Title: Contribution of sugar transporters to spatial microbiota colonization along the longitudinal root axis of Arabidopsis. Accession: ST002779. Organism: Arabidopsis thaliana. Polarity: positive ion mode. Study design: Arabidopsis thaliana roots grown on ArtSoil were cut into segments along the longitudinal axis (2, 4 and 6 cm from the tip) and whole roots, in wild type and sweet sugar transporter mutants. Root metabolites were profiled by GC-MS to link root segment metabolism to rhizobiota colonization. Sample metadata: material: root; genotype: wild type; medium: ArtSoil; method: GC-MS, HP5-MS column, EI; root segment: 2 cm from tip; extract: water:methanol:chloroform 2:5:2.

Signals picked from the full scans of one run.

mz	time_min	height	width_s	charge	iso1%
71.081	9.38	5.4e3	1	-	-
110.104	9.38	5.1e3	1	-	-
84.090	9.38	4.4e3	2	-	-
82.074	9.38	3.5e3	1	-	-
85.098	9.38	3.4e3	2	-	-
85.059	9.38	3.4e3	1	-	-
96.089	9.38	2.6e3	2	-	-
87.041	9.42	4.1e3	2	-	-
241.074	9.42	3.5e3	2	1	16
207.026	9.42	1.1e4	2	1	19
343.008	9.42	4.5e3	1	-	-
192.976	9.42	2.8e3	1	-	-
132.079	9.48	1.3e4	2	-	-
190.082	9.48	5.7e3	1	-	-
144.046	9.48	3.6e3	2	-	-
61.010	9.48	3.4e3	2	-	-
72.037	9.48	3.3e3	2	-	-
86.039	9.48	2.9e3	2	-	-
148.062	9.48	1.6e4	3	-	-
189.082	9.48	1.3e4	1	-	-
306.128	9.48	1.2e4	1	1	30
131.032	9.48	1.1e4	2	-	-
216.080	9.48	9.4e3	1	-	-
133.036	9.48	9.1e3	1	-	-
114.070	9.48	6.9e3	1	-	-
132.027	9.48	5.9e3	2	-	-
100.018	9.48	5.8e3	1	-	-
103.016	9.48	3.6e3	1	-	-
221.088	9.48	3.5e3	1	-	-
207.116	9.48	3.2e3	2	-	-
88.055	9.48	3.0e3	1	-	-
217.083	9.48	2.9e3	2	-	-
103.052	9.48	2.8e3	2	-	-
146.072	9.48	2.6e3	1	-	-
117.038	9.48	6.3e3	1	-	-
163.093	9.48	4.1e3	2	-	-
156.115	9.52	2.1e4	1	1	13
221.079	9.52	3.2e3	2	-	-
281.042	9.52	2.5e3	2	-	-
221.076	9.53	3.4e3	1	-	-
141.080	9.59	1.5e4	1	1	11
240.079	9.68	2.7e3	2	-	-
117.069	9.69	7.4e3	1	-	-
221.078	9.69	6.8e3	2	1	24
306.140	9.69	6.2e3	1	-	-
281.042	9.69	3.8e3	2	1	22
234.108	9.69	2.8e3	1	-	-
143.084	9.69	2.6e3	1	-	-
129.068	9.72	3.1e3	1	-	-
72.037	9.77	2.9e3	2	-	-
204.089	9.77	2.9e3	2	-	-
114.069	9.77	2.8e3	2	-	-
128.086	9.78	1.5e4	2	-	-
100.055	9.78	1.1e4	2	-	-
202.102	9.78	1.1e4	2	-	-
130.064	9.78	1.1e4	2	-	-
129.060	9.78	1.1e4	2	-	-
293.145	9.78	9.8e3	2	-	-
131.040	9.78	9.4e3	1	-	-
221.100	9.78	8.8e3	1	-	-
203.083	9.78	8.4e3	1	-	-
86.040	9.78	8.2e3	2	-	-
132.032	9.78	7.3e3	2	-	-
133.037	9.78	6.5e3	2	-	-
320.143	9.78	6.4e3	2	1	34
294.145	9.78	3.5e3	1	1	23
147.169	9.78	3.5e3	9	-	-
230.096	9.78	3.2e3	1	-	-
71.083	9.78	9.4e3	2	1	9
85.098	9.78	6.3e3	2	1	12
69.067	9.79	2.7e3	2	-	-
142.100	9.81	4.9e3	1	-	-
174.090	9.82	3.9e3	2	-	-
174.089	9.82	3.9e3	2	-	-
158.075	9.87	3.7e3	2	-	-
261.086	9.87	3.7e3	2	-	-
191.085	9.87	2.3e4	2	1	19
149.049	9.87	1.4e4	2	-	-
157.098	9.87	5.8e3	1	-	-
261.089	9.87	3.2e3	1	-	-
133.031	9.87	2.9e3	2	-	-
155.083	9.87	2.7e3	2	-	-
266.989	9.87	1.9e4	2	1	28
355.057	9.87	1.5e4	2	1	36
443.124	9.87	1.0e4	2	1	46
129.063	9.87	3.5e3	1	-	-
339.025	9.87	2.9e3	2	-	-
207.027	9.88	3.4e3	1	-	-
154.100	9.94	2.6e3	1	-	-
103.054	10.02	1.0e4	2	1	14
219.116	10.02	6.4e3	2	-	-
129.069	10.03	3.6e3	2	-	-
117.068	10.05	3.3e3	2	-	-
236.098	10.05	8.8e3	2	-	-
293.118	10.05	3.9e3	2	1	20
184.033	10.05	3.8e3	2	-	-
94.062	10.05	3.0e3	1	-	-
234.083	10.05	2.7e3	2	-	-
235.091	10.05	1.1e4	1	-	-
136.033	10.05	4.7e3	1	-	-
144.058	10.05	3.4e3	1	-	-
166.098	10.05	2.6e3	2	-	-
373.077	10.08	2.2e4	2	1	32
299.061	10.08	3.7e3	2	-	-
82.063	10.08	2.5e3	2	-	-
131.032	10.09	7.3e3	6	-	-
61.009	10.09	5.2e3	2	1	10
117.033	10.09	1.4e4	2	-	-
245.058	10.09	9.8e3	2	1	20
74.045	10.09	9.8e3	2	-	-
234.089	10.09	6.7e3	2	-	-
100.054	10.09	4.9e3	2	-	-
144.043	10.09	4.1e3	2	-	-
117.082	10.09	3.8e3	2	-	-
159.066	10.09	3.2e3	1	-	-
70.026	10.09	3.0e3	2	-	-
133.010	10.09	2.7e3	6	-	-
202.064	10.09	2.7e3	2	-	-
262.082	10.09	2.5e3	1	-	-
217.099	10.14	4.0e3	2	-	-
184.034	10.14	3.2e3	2	-	-
228.057	10.15	1.3e4	1	1	13
110.017	10.15	3.9e3	2	1	8
210.994	10.15	3.6e3	3	-	-
248.122	10.16	9.5e3	1	1	27
174.106	10.16	7.8e3	1	1	18
290.131	10.16	2.6e3	1	1	32
114.063	10.19	3.3e3	2	-	-
83.022	10.19	2.7e3	3	-	-
69.028	10.26	6.0e3	2	-	-
218.131	10.26	3.5e3	1	-	-
130.064	10.27	3.5e3	25	-	-
257.094	10.30	2.8e3	2	-	-
243.080	10.33	1.3e4	1	1	22
117.034	10.39	8.2e3	2	1	14
229.154	10.39	5.7e3	2	-	-
131.033	10.39	4.3e3	6	-	-
129.034	10.39	3.3e3	2	-	-
218.131	10.41	4.5e3	2	-	-
252.055	10.46	7.4e3	2	-	-
211.029	10.46	2.9e3	2	1	15
207.029	10.50	3.8e3	4	-	-
117.033	10.53	3.3e3	2	-	-
144.078	10.53	3.7e3	2	-	-
142.063	10.53	5.2e3	2	1	16
160.074	10.53	2.5e3	2	1	15
255.077	10.59	6.4e3	2	1	23
71.071	10.60	1.6e4	2	-	-
72.078	10.60	1.4e4	1	-	-
299.063	10.60	2.6e3	2	-	-
139.064	10.65	5.3e3	1	1	17
229.109	10.65	2.7e3	2	1	21
210.993	10.66	3.4e3	2	1	14
179.057	10.67	2.7e3	2	1	20
100.018	10.70	2.5e3	2	-	-
416.203	10.76	2.6e3	1	-	-
248.981	10.77	1.3e4	2	-	-
330.952	10.77	5.2e3	2	1	19
249.980	10.77	3.8e3	2	-	-
344.989	10.77	3.4e3	2	-	-
384.971	10.77	1.9e4	2	1	33
207.028	10.77	1.5e4	3	-	-
265.011	10.77	1.3e4	2	-	-
299.053	10.77	9.6e3	2	1	32
285.038	10.77	6.9e3	2	-	-
487.062	10.77	6.8e3	2	-	-
190.999	10.77	6.7e3	3	-	-
267.009	10.77	6.3e3	2	-	-
250.981	10.77	6.1e3	2	1	28
70.064	10.77	5.7e3	2	-	-
117.018	10.77	5.7e3	1	-	-
310.962	10.77	4.9e3	2	-	-
368.947	10.77	4.4e3	2	1	37
266.012	10.77	4.2e3	2	-	-
312.945	10.77	3.8e3	2	1	30
488.063	10.77	3.7e3	1	-	-
294.932	10.77	3.5e3	2	-	-
322.994	10.77	3.4e3	1	-	-
208.027	10.77	3.3e3	3	-	-
145.081	10.77	2.8e3	2	-	-
189.015	10.77	2.6e3	2	-	-
489.061	10.77	2.6e3	2	-	-
98.057	10.77	6.0e3	2	-	-
205.043	10.77	4.1e3	2	-	-
200.069	10.78	3.1e3	2	-	-
71.083	10.78	3.0e3	3	-	-
203.050	10.80	1.5e4	2	-	-
163.090	10.80	7.1e3	2	1	21
207.072	10.80	7.1e3	2	-	-
91.055	10.80	6.6e3	2	-	-
103.024	10.80	6.5e3	2	-	-
204.087	10.80	6.3e3	2	-	-
71.027	10.80	5.2e3	2	-	-
178.044	10.80	3.5e3	2	-	-
152.030	10.80	3.5e3	2	-	-
72.037	10.80	2.3e4	2	-	-
134.010	10.80	2.2e4	2	-	-
134.042	10.80	1.8e4	2	-	-
117.027	10.80	1.6e4	2	1	13
129.034	10.80	1.5e4	2	-	-
193.085	10.80	1.4e4	2	1	14
116.061	10.80	1.4e4	2	-	-
135.007	10.80	1.4e4	2	-	-
61.010	10.80	1.3e4	2	-	-
260.082	10.80	1.3e4	2	1	24
135.038	10.80	1.1e4	2	-	-
99.020	10.80	7.0e3	2	-	-
118.996	10.80	6.9e3	2	-	-
350.130	10.80	6.6e3	2	1	31
205.048	10.80	6.2e3	2	-	-
70.022	10.80	6.2e3	2	-	-
60.030	10.80	4.8e3	2	-	-
157.048	10.80	3.7e3	1	-	-
105.014	10.80	3.5e3	2	-	-
259.077	10.80	3.4e3	1	-	-
159.033	10.80	3.2e3	1	-	-
185.043	10.80	3.1e3	1	-	-
237.106	10.80	3.0e3	1	1	25
246.198	10.80	3.0e3	2	-	-
130.056	10.80	2.5e3	1	-	-
135.019	10.80	1.3e4	1	1	13
115.001	10.80	1.2e4	2	-	-
291.107	10.80	6.1e3	1	1	28
173.035	10.80	5.8e3	2	-	-
85.044	10.80	4.3e3	3	-	-
231.080	10.80	3.3e3	2	-	-
115.051	10.80	2.8e3	1	-	-
158.060	10.82	4.7e3	2	-	-
157.087	10.82	3.7e3	2	-	-
97.098	10.86	3.0e3	4	-	-
67.052	10.86	2.8e3	4	-	-
141.062	10.86	6.9e3	2	1	14
102.069	10.89	2.8e3	1	-	-
86.040	10.89	1.0e4	2	-	-
200.122	10.89	7.6e3	2	-	-
128.084	10.89	6.8e3	2	-	-
89.039	10.89	3.0e3	3	1	13
112.055	10.89	2.5e3	2	-	-
100.055	10.89	9.8e3	2	-	-
227.131	10.90	3.5e3	2	-	-
243.091	10.90	4.0e3	1	-	-
131.038	10.90	3.9e3	3	-	-
128.049	10.90	3.3e3	1	-	-
117.068	10.90	1.2e4	2	-	-
141.068	10.90	6.7e3	2	-	-
111.041	10.90	6.5e3	2	-	-
116.061	10.90	6.0e3	2	-	-
101.041	10.90	4.6e3	2	-	-
161.094	10.90	3.4e3	2	-	-
83.052	10.91	5.8e3	1	-	-
172.088	10.91	3.8e3	2	1	16
185.061	10.91	3.6e3	2	-	-
275.105	10.91	2.8e3	2	1	31
227.133	10.92	5.0e3	3	1	20
221.078	10.94	2.5e3	2	-	-
125.092	10.98	4.3e3	1	1	14
145.061	10.98	3.6e3	2	-	-
97.098	10.98	2.2e4	2	1	11
69.031	10.98	1.1e4	2	-	-
127.108	10.98	1.0e4	2	-	-
245.150	10.98	9.7e3	2	1	22
117.034	10.98	9.4e3	2	-	-
69.067	10.98	8.8e3	2	1	11
139.107	10.98	8.3e3	2	1	11
215.140	10.98	7.6e3	2	-	-
216.147	10.98	5.8e3	2	-	-
213.124	10.98	5.5e3	2	1	26
111.113	10.98	5.1e3	2	-	-
109.098	10.98	4.4e3	2	1	15
231.134	10.98	4.0e3	2	1	17
96.090	10.98	2.6e3	2	-	-
73.122	10.98	2.5e3	2	-	-
129.034	10.99	5.4e3	2	-	-
121.097	10.99	2.6e3	2	1	14
267.088	11.02	5.2e3	1	-	-
217.107	11.05	5.0e3	2	1	24
221.086	11.05	3.8e3	2	-	-
207.036	11.05	2.7e3	8	-	-
341.020	11.05	2.5e3	3	-	-
306.175	11.08	3.4e3	2	-	-
128.089	11.10	6.9e3	2	-	-
176.093	11.10	1.0e4	2	-	-
348.163	11.10	2.7e3	1	-	-
217.074	11.10	1.9e4	1	-	-
306.139	11.12	1.4e4	2	1	30
292.124	11.12	7.4e3	2	-	-
235.117	11.12	5.2e3	2	-	-
117.037	11.12	1.9e4	2	1	12
163.097	11.12	1.5e4	2	-	-
216.087	11.12	1.4e4	2	-	-
160.079	11.12	1.3e4	2	1	17
130.036	11.12	1.2e4	1	-	-
70.028	11.12	8.1e3	2	-	-
189.129	11.12	7.8e3	1	-	-
334.134	11.12	7.5e3	2	1	35
132.034	11.12	6.9e3	3	-	-
174.078	11.12	6.6e3	1	-	-
204.094	11.12	6.5e3	1	-	-
116.088	11.12	5.4e3	2	-	-
221.088	11.12	4.5e3	1	-	-
205.105	11.12	3.3e3	1	-	-
164.098	11.12	3.2e3	2	-	-
98.039	11.12	2.8e3	1	-	-
144.051	11.12	2.6e3	2	-	-
128.053	11.12	2.5e3	2	-	-
131.036	11.13	1.7e4	3	-	-
142.067	11.13	6.9e3	1	-	-
245.070	11.13	5.2e3	2	-	-
190.121	11.13	4.1e3	1	-	-
103.018	11.13	3.6e3	1	-	-
115.005	11.13	2.8e3	3	-	-
83.028	11.13	2.7e3	1	-	-
150.052	11.13	4.8e3	3	-	-
159.082	11.13	3.7e3	2	-	-
137.071	11.13	2.6e3	2	-	-
72.039	11.13	7.3e3	3	-	-
273.122	11.13	3.1e3	2	1	26
214.073	11.14	1.5e4	2	1	23
112.058	11.14	7.8e3	2	-	-
121.538	11.14	7.7e3	2	-	-
154.069	11.14	6.7e3	2	-	-
78.029	11.14	5.8e3	19	-	-
66.024	11.14	5.7e3	3	-	-
93.543	11.14	3.9e3	2	-	-
155.078	11.14	3.9e3	1	-	-
107.541	11.14	3.8e3	2	-	-
114.039	11.14	3.5e3	2	-	-
141.058	11.14	3.5e3	3	-	-
228.123	11.14	3.1e3	2	1	24
83.066	11.14	2.9e3	1	-	-
91.056	11.14	2.6e3	4	-	-
140.054	11.14	1.8e4	3	-	-
86.053	11.14	3.7e3	1	-	-
237.117	11.14	5.1e3	2	-	-
110.097	11.14	3.4e3	2	-	-
171.107	11.14	2.8e3	2	-	-
222.090	11.14	2.5e3	2	-	-
96.082	11.15	2.3e4	2	-	-
61.012	11.15	2.0e4	2	1	9
82.066	11.15	7.0e3	2	-	-
94.066	11.15	5.7e3	1	-	-
97.089	11.15	4.0e3	2	-	-
124.112	11.15	3.3e3	2	-	-
67.051	11.15	3.3e3	2	-	-
283.154	11.15	3.2e3	1	-	-
146.080	11.15	2.7e3	1	-	-
122.097	11.15	2.6e3	2	-	-
69.066	11.15	3.1e3	3	-	-
81.069	11.15	2.7e3	2	-	-
254.116	11.15	2.6e3	2	-	-
160.075	11.16	3.2e3	1	-	-
130.060	11.16	6.3e3	2	-	-
139.087	11.16	3.9e3	2	-	-
186.060	11.16	1.4e4	2	1	17
276.110	11.16	1.4e4	2	1	21
159.068	11.16	5.5e3	1	-	-
173.088	11.16	5.3e3	2	-	-
248.115	11.16	5.0e3	2	1	23
117.039	11.16	3.6e3	1	-	-
201.083	11.16	3.4e3	2	-	-
230.130	11.19	8.3e3	1	-	-
68.051	11.20	5.9e3	2	-	-
131.042	11.20	1.4e4	2	-	-
214.106	11.20	9.3e3	2	1	26
117.051	11.20	5.9e3	2	-	-
177.112	11.20	5.3e3	2	-	-
114.073	11.20	5.0e3	1	-	-
140.088	11.20	4.6e3	2	-	-
102.072	11.20	4.5e3	2	-	-
150.055	11.20	4.0e3	2	-	-
69.031	11.20	3.9e3	2	-	-
60.032	11.20	3.8e3	2	-	-
142.069	11.20	2.3e4	2	-	-
143.056	11.20	2.1e4	2	-	-
172.099	11.20	1.9e4	2	1	22
130.055	11.20	1.7e4	1	-	-
133.048	11.20	1.6e4	2	-	-
247.133	11.20	8.2e3	2	-	-
146.082	11.20	7.9e3	2	-	-
158.079	11.20	6.7e3	1	-	-
144.063	11.20	6.4e3	2	-	-
129.069	11.20	5.7e3	2	-	-
75.105	11.20	5.4e3	7	-	-
219.105	11.20	5.2e3	2	-	-
132.044	11.20	4.4e3	1	-	-
99.061	11.20	4.1e3	2	-	-
116.042	11.20	4.0e3	2	-	-
248.132	11.20	3.9e3	1	-	-
128.089	11.20	3.8e3	2	-	-
144.568	11.20	2.5e3	2	-	-
221.090	11.20	2.5e3	1	-	-
299.075	11.23	4.9e3	2	1	21
127.113	11.25	3.7e3	2	-	-
174.103	11.25	3.1e3	2	-	-
117.038	11.26	1.0e4	2	1	12
252.080	11.26	7.1e3	2	-	-
109.102	11.26	5.4e3	2	1	13
159.085	11.26	4.3e3	2	-	-
139.113	11.26	4.0e3	2	-	-
231.143	11.26	3.7e3	2	-	-
